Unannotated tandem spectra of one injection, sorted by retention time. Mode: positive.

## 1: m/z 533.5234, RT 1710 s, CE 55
52.6331;62 58.6887;67 62.2867;71 70.7384;80 74.1815;83 76.7398;68 79.7145;76 79.8727;71 82.7220;78 101.8861;78 131.2608;94 134.3851;82 149.4482;86 196.6182;100 238.5776;90 254.6030;92 340.2502;94

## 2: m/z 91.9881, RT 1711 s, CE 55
60.3591;100 62.5573;90

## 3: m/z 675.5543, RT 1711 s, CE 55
67.0870;72 148.0630;82 241.7656;100 254.1402;83

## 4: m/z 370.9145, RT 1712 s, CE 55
61.1304;70 62.3223;92 64.3773;72 75.9244;78 76.6124;81 156.2841;89 173.9008;88 190.4712;100

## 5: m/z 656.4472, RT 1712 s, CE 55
51.0660;82 95.8771;85 282.2536;87 395.2068;94 633.9318;100

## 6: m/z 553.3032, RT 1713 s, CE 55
65.1426;76 71.8279;79 71.9209;98 116.6643;93 178.1970;100 232.4824;97 254.1489;96

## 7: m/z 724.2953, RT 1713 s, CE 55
148.0472;76 272.1702;81 347.9629;100 534.6624;85

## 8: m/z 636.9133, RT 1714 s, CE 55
50.6106;83 59.1360;78 109.5350;92 138.2538;95 170.2587;100 248.6027;85 267.9566;91 405.1289;93

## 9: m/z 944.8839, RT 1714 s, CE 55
80.9714;68 91.9326;66 147.1795;86 876.3214;100 919.9107;98

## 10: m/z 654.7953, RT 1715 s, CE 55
65.4603;87 66.5859;81 68.5905;82 139.4691;90 585.0295;100

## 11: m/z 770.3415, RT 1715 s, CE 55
55.0760;65 78.0592;71 178.9184;89 179.1412;89 451.5250;100 569.6616;84 600.4047;90 602.3154;94

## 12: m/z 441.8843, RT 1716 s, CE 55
63.6879;88 205.1704;100

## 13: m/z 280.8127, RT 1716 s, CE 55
51.4888;72 58.2242;84 67.3048;68 71.1126;77 81.4092;95 88.0214;84 103.2108;100

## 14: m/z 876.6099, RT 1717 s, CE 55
65.9432;79 69.0905;76 104.9797;84 133.9190;86 190.9146;93 309.9465;98 333.7388;100 548.5775;100

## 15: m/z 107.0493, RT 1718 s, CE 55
52.0698;90 59.4441;93 63.1816;92 85.1062;100 87.5922;94 93.9873;97 95.6493;98

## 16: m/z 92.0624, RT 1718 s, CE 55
52.8601;88 53.1849;82 69.8539;100 77.9188;90

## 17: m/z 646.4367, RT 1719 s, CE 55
58.4520;94 90.7133;100 91.5242;92 116.8419;95 213.1447;99

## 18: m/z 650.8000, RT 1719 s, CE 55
55.9159;85 186.9377;90 192.2300;95 520.9891;100

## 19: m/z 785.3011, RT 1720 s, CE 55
59.0137;65 77.0891;67 229.1806;100 242.2039;70 244.0463;78 319.2188;83

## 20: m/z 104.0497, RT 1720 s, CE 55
62.4962;82 77.3072;100 81.3300;97

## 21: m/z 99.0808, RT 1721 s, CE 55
50.6222;79 55.4752;79 62.9840;73 64.7301;81 66.0585;100

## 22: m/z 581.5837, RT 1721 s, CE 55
69.0438;93 147.8337;78 165.1352;75 342.2433;86 454.9623;88 514.3375;88 514.4155;100 553.6793;87

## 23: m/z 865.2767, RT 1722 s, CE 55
80.0050;75 101.9311;88 135.9468;95 244.0969;99 276.0802;100

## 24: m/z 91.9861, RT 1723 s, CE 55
55.7189;93 59.0167;84 62.2615;98 71.6520;100

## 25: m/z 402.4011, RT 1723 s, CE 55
51.8074;73 68.3781;83 71.8973;80 107.2322;88 108.7046;97 129.1372;82 146.5283;87 175.3960;100

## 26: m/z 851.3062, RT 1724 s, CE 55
82.8822;70 92.8709;75 267.2877;73 380.3870;76 421.9205;100 434.0570;85 487.8015;91 565.1133;79

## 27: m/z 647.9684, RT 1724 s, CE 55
115.9117;83 138.9998;86 588.0772;100 597.4113;93

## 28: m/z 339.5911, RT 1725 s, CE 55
50.2635;69 59.4278;87 70.6654;86 85.3155;99 94.4436;89 95.6659;100 278.3071;86

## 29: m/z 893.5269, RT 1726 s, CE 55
71.9917;74 390.8457;93 432.8603;100 464.3490;90 756.7789;92 765.3246;95

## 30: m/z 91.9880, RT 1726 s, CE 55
55.0194;69 56.7783;69 60.9406;83 63.3487;100 74.8260;83

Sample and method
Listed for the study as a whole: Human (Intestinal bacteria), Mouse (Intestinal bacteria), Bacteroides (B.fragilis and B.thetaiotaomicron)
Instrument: Thermo Q-Exactive HF
Study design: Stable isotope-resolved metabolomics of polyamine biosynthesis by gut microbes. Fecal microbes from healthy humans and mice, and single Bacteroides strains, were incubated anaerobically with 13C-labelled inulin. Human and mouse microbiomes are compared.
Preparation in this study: Microbial cells quenched; polyamines Fmoc-derivatized and run on C18 LC-HRMS (positive); polar extracts (MTBE/water) run on ZIC-pHILIC, Q-Exactive HF, 24 h 13C-inulin incubation.
Sample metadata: method: Fmoc-derivatization-LC-HRMS; material: microbial cells; treatment: 13C-labelled inulin tracer; time: 24 h
Project: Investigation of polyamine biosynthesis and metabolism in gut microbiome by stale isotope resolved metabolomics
